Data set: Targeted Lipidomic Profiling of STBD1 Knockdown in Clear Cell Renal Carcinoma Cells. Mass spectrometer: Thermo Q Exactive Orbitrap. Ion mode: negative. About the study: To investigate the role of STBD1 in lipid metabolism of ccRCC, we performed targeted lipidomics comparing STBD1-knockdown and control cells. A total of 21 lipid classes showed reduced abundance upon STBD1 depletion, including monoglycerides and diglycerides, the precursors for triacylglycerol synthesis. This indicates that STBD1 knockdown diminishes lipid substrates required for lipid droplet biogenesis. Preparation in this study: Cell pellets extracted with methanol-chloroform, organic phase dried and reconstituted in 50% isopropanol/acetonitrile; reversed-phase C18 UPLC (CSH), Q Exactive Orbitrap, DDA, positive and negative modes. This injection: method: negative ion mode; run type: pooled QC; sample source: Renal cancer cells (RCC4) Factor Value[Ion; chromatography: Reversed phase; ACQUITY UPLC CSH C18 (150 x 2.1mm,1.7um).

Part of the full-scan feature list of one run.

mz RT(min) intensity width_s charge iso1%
225.149 7.66 2.0e4 13 - -
283.228 7.66 1.7e4 10 - -
953.537 7.69 1.3e5 10 1 61
1021.525 7.69 6.6e4 10 1 63
1089.511 7.69 3.3e4 8 - -
877.579 7.69 3.1e4 15 - -
1086.464 7.69 2.1e4 8 - -
335.891 7.69 1.9e4 23 - -
269.155 7.69 1.8e4 13 - -
808.514 7.72 1.8e5 8 1 50
1382.816 7.72 1.7e5 6 1 77
821.568 7.72 8.9e4 6 1 54
233.154 7.72 3.3e4 29 - -
718.482 7.72 3.2e4 11 - -
1191.769 7.72 2.5e4 10 - -
453.926 7.72 1.7e4 29 - -
983.513 7.72 1.5e4 10 - -
499.364 7.72 1.5e4 108 - -
708.519 7.75 1.8e5 7 1 37
771.518 7.75 1.1e5 20 1 53
1109.696 7.75 8.0e4 7 - -
759.567 7.75 2.5e4 10 - -
840.532 7.75 2.3e4 8 - -
306.938 7.75 2.2e4 91 - -
220.146 7.75 2.0e4 10 - -
231.871 7.75 2.0e4 29 - -
221.024 7.75 1.9e4 23 - -
213.077 7.75 1.7e4 23 - -
919.552 7.77 7.3e4 8 1 39
986.534 7.77 5.5e4 10 1 55
858.509 7.77 3.4e4 6 - -
936.520 7.77 3.3e4 13 - -
225.897 7.77 2.8e4 31 - -
899.480 7.77 2.5e4 8 - -
265.851 7.77 2.4e4 15 - -
327.218 7.77 2.0e4 10 - -
909.510 7.80 1.1e5 18 1 62
256.955 7.80 9.2e4 89 - -
977.497 7.80 8.3e4 11 1 56
1207.767 7.80 7.8e4 8 1 65
915.599 7.80 7.8e4 5 - -
831.492 7.80 5.4e4 8 1 52
1045.484 7.80 4.1e4 8 1 73
830.517 7.80 3.6e4 10 - -
239.129 7.80 2.4e4 23 - -
868.532 7.83 8.2e4 23 - -
746.500 7.83 4.1e4 5 - -
744.498 7.83 3.4e4 15 - -
204.940 7.83 2.2e4 16 - -
823.548 7.85 8.5e4 29 - -
229.874 7.85 4.4e4 75 - -
255.196 7.85 3.0e4 18 - -
201.076 7.85 3.0e4 24 - -
211.097 7.85 2.9e4 36 - -
873.463 7.85 2.8e4 16 - -
729.561 7.88 1.6e5 6 - -
934.480 7.88 1.3e5 8 - -
840.469 7.88 1.2e5 8 - -
1080.484 7.88 1.0e5 10 - -
1006.479 7.88 7.5e4 5 1 58
908.454 7.88 6.7e4 7 - -
1002.467 7.88 6.1e4 7 - -
824.509 7.88 4.3e4 11 - -
239.949 7.88 4.2e4 39 - -
785.517 7.88 3.9e4 20 - -
487.322 7.88 3.5e4 15 - -
219.087 7.88 3.1e4 21 - -
241.181 7.88 3.0e4 23 - -
378.154 7.88 2.6e4 18 - -
1012.496 7.91 1.9e5 10 1 49
1482.098 7.91 1.5e5 7 - -
844.525 7.91 1.4e5 8 - -
866.492 7.91 1.4e5 10 1 37
807.529 7.91 1.3e5 8 - -
938.492 7.91 1.3e5 7 1 59
870.505 7.91 1.3e5 10 1 32
839.463 7.91 1.3e5 7 - -
1504.082 7.91 1.2e5 7 1 100
825.520 7.91 1.1e5 7 1 36
798.537 7.91 1.0e5 7 - -
804.480 7.91 9.0e4 7 1 51
894.549 7.91 8.5e4 18 1 66
860.501 7.91 8.2e4 11 - -
922.514 7.91 6.8e4 7 - -
1410.261 7.91 6.7e4 10 - -
907.451 7.91 6.0e4 7 - -
243.160 7.91 5.6e4 62 - -
766.539 7.91 5.2e4 13 - -
975.438 7.91 5.1e4 7 - -
1074.466 7.91 4.6e4 10 - -
381.280 7.91 4.5e4 28 - -
271.192 7.91 3.3e4 16 - -
295.228 7.91 3.0e4 28 - -
326.221 7.91 2.5e4 15 - -
859.535 7.93 2.0e5 6 - -
752.544 7.93 1.9e5 10 - -
367.264 7.93 5.4e4 10 - -
735.568 7.93 4.3e4 6 - -
241.144 7.93 3.2e4 23 - -
213.149 7.93 2.9e4 16 - -
255.160 7.93 2.6e4 21 - -
915.599 7.96 1.8e5 5 - -
1227.749 7.96 1.1e5 5 - -
1045.527 7.96 1.1e5 6 - -
247.119 7.96 3.1e4 57 - -
596.490 7.99 8.0e4 7 - -
979.549 7.99 5.4e4 7 - -
843.522 7.99 3.9e4 7 - -
898.483 8.01 1.2e5 6 - -
680.488 8.01 6.4e4 8 - -
967.471 8.01 3.6e4 6 - -
265.851 8.01 2.4e4 8 - -
734.535 8.04 4.9e4 11 - -
971.510 8.07 1.7e5 7 - -
873.512 8.07 1.4e5 7 - -
918.548 8.07 1.2e5 11 - -
221.154 8.07 1.2e5 19 - -
1019.515 8.07 1.1e5 6 - -
361.164 8.07 8.0e4 7 - -
712.493 8.07 7.2e4 23 - -
986.535 8.07 6.1e4 10 - -
1040.502 8.07 4.5e4 7 - -
1107.487 8.07 3.8e4 11 - -
210.949 8.07 2.5e4 39 - -
311.202 8.10 1.4e5 41 1 23
764.556 8.10 1.2e5 13 1 56
1518.121 8.10 1.1e5 6 - -
941.498 8.10 7.5e4 6 - -
744.563 8.10 5.8e4 8 - -
894.499 8.10 3.5e4 10 - -
283.170 8.10 3.4e4 24 - -
311.223 8.13 4.5e4 8 - -
249.970 8.13 4.4e4 29 - -
924.499 8.15 1.8e5 5 - -
674.513 8.15 1.5e5 8 - -
944.562 8.15 1.3e5 6 - -
451.341 8.15 9.4e4 7 - -
700.487 8.15 7.0e4 16 - -
849.565 8.15 5.7e4 10 - -
742.500 8.18 1.5e5 8 - -
530.270 8.18 1.5e5 6 - -
242.176 8.18 1.4e5 10 - -
377.273 8.18 1.2e5 10 - -
421.227 8.18 1.0e5 8 - -
239.903 8.18 8.4e4 29 - -
208.065 8.18 7.9e4 10 - -
229.144 8.18 6.8e4 42 - -
787.550 8.21 1.9e5 11 - -
700.528 8.21 1.6e5 6 - -
690.509 8.21 1.5e5 6 - -
997.523 8.21 1.3e5 11 1 37
699.478 8.21 9.6e4 13 - -
954.493 8.21 4.7e4 10 - -
631.335 8.23 1.5e5 6 - -
840.596 8.23 1.2e5 6 - -
621.306 8.23 8.3e4 10 - -
211.133 8.23 6.3e4 18 - -
283.192 8.23 5.1e4 70 - -
986.600 8.26 1.3e5 10 1 56
730.252 8.26 7.8e4 6 - -
313.239 8.26 7.7e4 67 - -
908.585 8.26 7.6e4 8 - -
367.264 8.26 5.0e4 10 - -
899.565 8.29 1.5e5 8 1 65
734.498 8.29 8.2e4 14 - -
808.488 8.29 5.9e4 11 - -
299.259 8.31 4.7e4 8 - -
1042.478 8.31 4.1e4 6 - -
255.233 8.31 3.1e4 31 - -
716.523 8.34 1.7e5 15 1 42
1048.494 8.34 1.1e5 6 - -
902.491 8.34 8.1e4 6 - -
776.471 8.34 7.7e4 8 - -
974.489 8.34 6.9e4 6 - -
836.502 8.34 5.7e4 6 - -
830.495 8.37 1.6e5 6 - -
782.497 8.37 1.6e5 6 1 40
206.972 8.37 1.4e5 11 - -
850.483 8.37 9.0e4 8 1 42
783.587 8.37 8.8e4 6 1 43
1508.091 8.37 8.8e4 8 1 71
361.163 8.37 7.1e4 10 - -
906.503 8.37 6.0e4 6 - -
1576.079 8.37 4.8e4 6 - -
962.535 8.39 9.7e4 7 - -
828.508 8.39 9.0e4 8 1 52
207.139 8.39 3.1e4 10 - -
815.505 8.42 1.9e5 13 - -
883.493 8.42 4.9e4 16 - -
339.233 8.42 4.5e4 34 - -
924.460 8.45 9.0e4 13 - -
920.564 8.48 1.9e5 16 1 47
873.551 8.48 1.5e5 10 - -
662.477 8.48 1.4e5 8 - -
988.550 8.48 6.2e4 16 - -
1535.109 8.48 3.5e4 11 - -
806.573 8.48 2.7e4 11 - -
648.483 8.50 1.1e5 6 - -
310.931 8.50 5.6e4 15 - -
311.223 8.50 4.5e4 27 - -
814.501 8.53 1.8e5 8 - -
778.485 8.53 1.6e5 6 - -
780.482 8.53 1.5e5 6 - -
976.620 8.53 1.3e5 6 - -
1447.079 8.53 1.1e5 6 - -
271.228 8.53 9.1e4 26 - -
786.569 8.53 8.9e4 8 - -
843.480 8.53 7.1e4 6 - -
788.587 8.53 6.7e4 6 - -
491.360 8.53 5.1e4 26 - -
220.146 8.53 4.7e4 6 - -
797.534 8.53 4.6e4 8 - -
739.553 8.55 1.3e5 10 - -
946.580 8.55 8.1e4 11 - -
807.540 8.55 5.1e4 8 - -
384.936 8.55 4.6e4 19 - -
948.529 8.55 4.0e4 19 - -
243.196 8.55 3.1e4 21 - -
834.566 8.58 1.9e5 8 1 49
764.547 8.58 1.7e5 6 - -
742.540 8.58 1.3e5 15 - -
953.543 8.58 1.2e5 7 - -
899.564 8.58 9.2e4 11 - -
361.164 8.58 7.0e4 8 - -
1507.144 8.58 6.7e4 7 - -
1560.121 8.58 4.9e4 11 1 97
825.549 8.58 4.7e4 10 - -
312.205 8.58 2.1e4 13 - -
756.480 8.61 1.2e5 11 1 42
1006.522 8.61 1.1e5 16 1 72
860.519 8.61 9.3e4 10 - -
904.609 8.61 8.3e4 8 1 60
1074.510 8.61 6.3e4 8 - -
928.507 8.61 5.8e4 10 - -
854.520 8.61 5.5e4 18 1 41
800.546 8.61 4.9e4 15 - -
862.518 8.61 4.0e4 6 - -
1068.492 8.61 3.6e4 6 - -
1000.505 8.61 3.6e4 11 - -
877.502 8.61 3.4e4 11 - -
215.165 8.61 2.9e4 15 - -
808.511 8.64 1.2e5 23 1 40
790.501 8.64 1.2e5 8 1 36
696.497 8.64 9.5e4 10 - -
822.562 8.64 8.2e4 8 1 30
708.498 8.64 8.2e4 7 - -
996.493 8.64 3.5e4 10 - -
233.103 8.64 3.1e4 13 - -
985.531 8.64 3.0e4 8 - -
255.197 8.64 2.6e4 15 - -
227.092 8.64 2.2e4 13 - -
1023.542 8.66 1.6e5 8 1 58
911.567 8.66 1.4e5 7 1 48
821.555 8.66 6.7e4 10 - -
917.540 8.66 5.5e4 8 - -
858.487 8.66 4.9e4 7 - -
265.148 8.66 4.2e4 15 - -
299.259 8.66 3.6e4 15 - -
753.545 8.66 3.5e4 12 - -
770.535 8.66 3.1e4 10 1 71
344.136 8.66 2.9e4 13 - -
210.949 8.66 2.8e4 12 - -
269.176 8.66 2.3e4 10 - -
493.242 8.66 1.7e4 13 - -
299.186 8.66 1.5e4 12 - -
1076.638 8.69 1.9e5 6 1 61
874.485 8.69 8.3e4 6 - -
876.499 8.69 7.0e4 24 - -
860.582 8.69 5.8e4 8 1 48
864.575 8.69 3.8e4 8 - -
201.076 8.69 3.2e4 15 - -
1587.137 8.69 3.0e4 10 - -
283.264 8.69 2.7e4 13 - -
213.077 8.69 2.5e4 12 - -
219.087 8.69 2.3e4 8 - -
211.097 8.69 2.2e4 12 - -
818.546 8.72 1.0e5 8 1 79
1032.539 8.72 8.5e4 10 1 70
843.538 8.72 7.0e4 8 - -
1100.526 8.72 3.9e4 8 - -
1523.091 8.72 3.0e4 7 - -
1567.078 8.72 2.6e4 6 - -
239.092 8.72 1.5e4 10 - -
546.466 8.74 1.9e5 7 - -
850.483 8.74 1.3e5 8 1 55
768.556 8.74 7.8e4 11 1 77
918.471 8.74 7.6e4 8 - -
943.555 8.74 6.0e4 10 - -
573.486 8.74 5.8e4 7 - -
229.874 8.74 4.7e4 15 - -
661.529 8.74 4.1e4 7 - -
823.486 8.74 4.0e4 7 - -
219.845 8.74 3.3e4 8 - -
1026.522 8.74 3.2e4 6 - -
225.897 8.74 2.9e4 16 - -
801.567 8.77 1.4e5 29 - -
968.484 8.77 9.9e4 5 - -
904.568 8.77 6.6e4 6 - -
378.919 8.77 3.7e4 19 - -
452.923 8.77 3.5e4 13 - -
211.134 8.77 3.1e4 13 - -
922.570 8.77 2.9e4 13 - -
221.842 8.77 2.8e4 7 - -
473.306 8.77 2.3e4 12 - -
858.526 8.80 7.8e4 10 - -
1001.567 8.82 1.6e5 23 - -
927.563 8.82 1.4e5 11 1 49
397.369 8.82 7.1e4 14 - -
239.903 8.82 6.5e4 11 - -
238.892 8.82 3.3e4 15 - -
255.160 8.82 3.2e4 6 - -
1178.194 8.85 1.9e5 8 - -
862.597 8.85 1.8e5 11 - -
797.666 8.85 1.8e5 11 - -
576.154 8.85 1.6e5 8 - -
574.925 8.85 1.5e5 10 - -
814.595 8.85 1.2e5 11 - -
864.586 8.85 1.2e5 14 - -
849.572 8.85 1.0e5 11 - -
923.551 8.85 9.2e4 14 - -
857.562 8.85 6.7e4 18 - -
789.573 8.88 1.7e5 13 - -
995.550 8.88 1.0e5 11 - -
795.592 8.88 6.3e4 11 - -
341.233 8.88 5.6e4 141 - -
261.134 8.88 5.5e4 117 - -
249.970 8.88 5.3e4 28 - -
315.254 8.88 5.2e4 22 - -
381.280 8.88 4.7e4 65 - -
236.105 8.91 1.7e5 14 - -
528.527 8.91 1.6e5 5 - -
601.535 8.91 1.5e5 8 - -
617.549 8.91 1.5e5 10 - -
730.541 8.91 9.5e4 10 - -
1002.571 8.91 6.9e4 21 - -
911.581 8.91 6.1e4 13 - -
858.549 8.93 1.7e5 13 1 71
664.427 8.93 1.7e5 10 1 53
626.550 8.93 1.3e5 6 - -
1543.166 8.93 9.7e4 10 - -
591.523 8.93 7.9e4 6 - -
201.149 8.93 6.9e4 11 - -
696.497 8.96 8.1e4 8 - -
760.550 8.98 1.8e5 16 - -
876.500 8.98 8.4e4 10 - -
800.546 8.98 7.4e4 16 - -
922.579 9.01 1.2e5 15 - -
249.149 9.01 3.7e4 6 - -
904.567 9.01 3.5e4 8 - -
946.534 9.01 3.3e4 8 - -
588.477 9.04 1.7e5 6 - -
1259.800 9.04 1.0e5 6 1 75
582.511 9.04 8.5e4 11 - -
806.547 9.04 5.1e4 13 1 70
756.556 9.04 4.3e4 8 - -
225.897 9.04 2.3e4 10 - -
239.129 9.04 2.1e4 10 - -
900.499 9.07 1.9e5 8 1 57
968.485 9.07 8.4e4 8 1 48
952.551 9.07 8.3e4 10 - -
707.523 9.07 7.5e4 8 1 53
822.483 9.07 6.8e4 7 - -
248.960 9.07 6.5e4 28 - -
990.567 9.07 5.6e4 11 - -
219.845 9.07 4.1e4 21 - -
572.482 9.07 3.3e4 8 - -
243.124 9.07 3.0e4 18 - -
782.532 9.07 2.0e4 8 - -
905.537 9.09 9.4e4 7 - -
646.482 9.09 8.4e4 10 1 53
1020.538 9.09 3.4e4 8 - -
966.529 9.09 3.0e4 6 - -
844.532 9.09 2.9e4 23 - -
871.549 9.09 2.8e4 6 - -
880.568 9.12 1.2e5 8 1 49
826.565 9.12 9.9e4 8 1 67
316.948 9.12 7.4e4 13 - -
594.511 9.12 6.4e4 11 - -
898.540 9.12 5.8e4 15 - -
242.943 9.12 4.4e4 15 - -
815.596 9.12 4.0e4 11 - -
384.936 9.12 3.9e4 10 - -
221.842 9.12 2.8e4 21 - -
452.923 9.12 2.4e4 8 - -
786.566 9.15 2.0e5 11 - -
845.527 9.15 1.5e5 7 - -
830.551 9.15 1.1e5 13 1 61
491.360 9.15 6.0e4 24 1 35
361.163 9.15 5.4e4 26 - -
229.874 9.15 4.0e4 23 - -
248.987 9.15 3.6e4 18 - -
209.082 9.15 1.7e4 15 - -
1067.528 9.17 1.0e5 8 1 52
906.583 9.17 8.2e4 8 - -
763.598 9.17 5.7e4 8 1 52
892.605 9.17 3.0e4 8 - -
487.322 9.17 1.8e4 18 - -
921.524 9.20 1.1e5 8 1 48
852.471 9.20 8.7e4 8 1 63
740.487 9.20 7.7e4 8 1 51
